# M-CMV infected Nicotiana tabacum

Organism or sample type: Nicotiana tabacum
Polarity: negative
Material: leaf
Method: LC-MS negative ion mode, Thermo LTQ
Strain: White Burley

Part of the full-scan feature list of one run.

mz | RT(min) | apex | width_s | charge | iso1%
829.5 | 5.99 | 4.7e3 | 18 | - | -
630.9 | 5.99 | 1.8e3 | 7 | - | -
563.7 | 5.99 | 1.7e3 | 7 | - | -
465.6 | 5.99 | 1.6e3 | 4 | - | -
738.7 | 5.99 | 1.3e3 | 5 | - | -
928.0 | 5.99 | 1.2e3 | 4 | - | -
579.4 | 5.99 | 1.1e3 | 2 | - | -
392.4 | 5.99 | 1.1e3 | 6 | - | -
221.3 | 5.99 | 9.0e2 | 3 | - | -
372.8 | 6.00 | 4.3e3 | 8 | - | -
241.4 | 6.00 | 4.1e3 | 3 | - | -
736.7 | 6.00 | 4.0e3 | 4 | - | -
90.1 | 6.00 | 3.8e3 | 20 | - | -
501.6 | 6.00 | 3.0e3 | 6 | - | -
865.5 | 6.00 | 2.8e3 | 4 | - | -
853.7 | 6.00 | 2.3e3 | 3 | - | -
342.5 | 6.00 | 1.8e3 | 2 | - | -
588.5 | 6.00 | 1.1e3 | 4 | - | -
605.6 | 6.00 | 8.6e2 | 4 | - | -
437.5 | 6.00 | 4.5e3 | 12 | - | -
389.2 | 6.00 | 3.8e3 | 10 | - | -
358.7 | 6.00 | 3.8e3 | 7 | - | -
461.6 | 6.00 | 3.6e3 | 18 | - | -
720.7 | 6.00 | 3.0e3 | 19 | - | -
315.1 | 6.00 | 2.4e3 | 5 | - | -
740.8 | 6.00 | 1.0e3 | 7 | - | -
793.6 | 6.01 | 5.3e3 | 23 | - | -
354.1 | 6.01 | 4.6e3 | 3 | - | -
878.3 | 6.01 | 2.7e3 | 3 | - | -
538.6 | 6.01 | 2.2e3 | 16 | - | -
916.2 | 6.01 | 2.0e3 | 4 | - | -
625.8 | 6.01 | 1.8e3 | 5 | - | -
735.8 | 6.01 | 1.7e3 | 3 | - | -
411.6 | 6.01 | 1.7e3 | 13 | - | -
610.4 | 6.01 | 1.7e3 | 3 | - | -
505.7 | 6.01 | 1.5e3 | 7 | - | -
702.5 | 6.01 | 1.2e3 | 4 | - | -
361.5 | 6.01 | 1.0e3 | 12 | - | -
732.8 | 6.02 | 4.2e3 | 5 | - | -
768.7 | 6.02 | 2.8e3 | 3 | - | -
609.5 | 6.02 | 2.0e3 | 5 | - | -
553.6 | 6.02 | 1.5e3 | 7 | - | -
812.2 | 6.02 | 1.5e3 | 7 | - | -
631.7 | 6.02 | 1.3e3 | 6 | - | -
943.9 | 6.02 | 1.2e3 | 4 | - | -
566.6 | 6.02 | 1.1e3 | 8 | - | -
913.7 | 6.02 | 1.1e3 | 4 | - | -
401.7 | 6.02 | 1.1e3 | 5 | - | -
233.2 | 6.02 | 1.0e3 | 11 | - | -
215.2 | 6.02 | 9.5e2 | 12 | - | -
264.4 | 6.02 | 9.2e2 | 4 | - | -
548.8 | 6.02 | 8.4e2 | 5 | - | -
809.5 | 6.03 | 4.3e3 | 3 | 1 | 37
807.4 | 6.03 | 2.7e3 | 2 | - | -
753.7 | 6.03 | 2.2e3 | 9 | - | -
903.2 | 6.03 | 1.7e3 | 6 | - | -
689.6 | 6.03 | 1.2e3 | 3 | - | -
939.4 | 6.03 | 1.2e3 | 5 | - | -
685.6 | 6.03 | 1.1e3 | 6 | - | -
271.4 | 6.03 | 8.0e2 | 4 | - | -
764.7 | 6.03 | 2.6e3 | 5 | - | -
431.7 | 6.03 | 2.5e3 | 3 | - | -
356.7 | 6.03 | 1.6e3 | 4 | - | -
799.7 | 6.03 | 1.1e3 | 13 | - | -
524.6 | 6.03 | 9.6e2 | 7 | - | -
132.0 | 6.03 | 9.2e2 | 8 | - | -
496.7 | 6.03 | 7.1e2 | 4 | - | -
796.7 | 6.04 | 2.6e3 | 20 | - | -
955.2 | 6.04 | 2.3e3 | 6 | - | -
827.7 | 6.04 | 2.2e3 | 3 | - | -
424.5 | 6.04 | 1.6e3 | 11 | - | -
872.4 | 6.04 | 1.3e3 | 8 | - | -
294.3 | 6.04 | 9.3e2 | 3 | - | -
569.8 | 6.04 | 9.0e2 | 2 | - | -
987.0 | 6.04 | 8.2e2 | 7 | - | -
188.3 | 6.04 | 7.8e2 | 7 | - | -
864.3 | 6.05 | 3.0e3 | 16 | - | -
371.4 | 6.05 | 1.6e3 | 4 | - | -
571.6 | 6.05 | 1.6e3 | 7 | - | -
407.6 | 6.05 | 1.6e3 | 3 | - | -
214.3 | 6.05 | 1.2e3 | 16 | - | -
585.8 | 6.05 | 1.1e3 | 6 | - | -
850.5 | 6.05 | 1.0e3 | 5 | - | -
648.9 | 6.05 | 1.0e3 | 6 | - | -
413.0 | 6.05 | 9.8e2 | 4 | - | -
508.6 | 6.05 | 9.7e2 | 7 | - | -
197.2 | 6.05 | 7.7e2 | 7 | - | -
710.6 | 6.06 | 2.3e3 | 9 | - | -
250.3 | 6.06 | 1.6e3 | 7 | - | -
932.6 | 6.06 | 1.4e3 | 8 | - | -
800.7 | 6.06 | 1.3e3 | 9 | - | -
942.9 | 6.06 | 9.7e2 | 2 | - | -
207.2 | 6.06 | 8.9e2 | 4 | - | -
200.2 | 6.06 | 8.1e2 | 7 | - | -
714.7 | 6.06 | 7.6e2 | 4 | - | -
106.3 | 6.06 | 3.4e3 | 2 | - | -
298.4 | 6.06 | 2.5e3 | 3 | - | -
847.9 | 6.06 | 2.4e3 | 5 | - | -
394.5 | 6.06 | 1.7e3 | 2 | - | -
341.5 | 6.06 | 1.5e3 | 4 | - | -
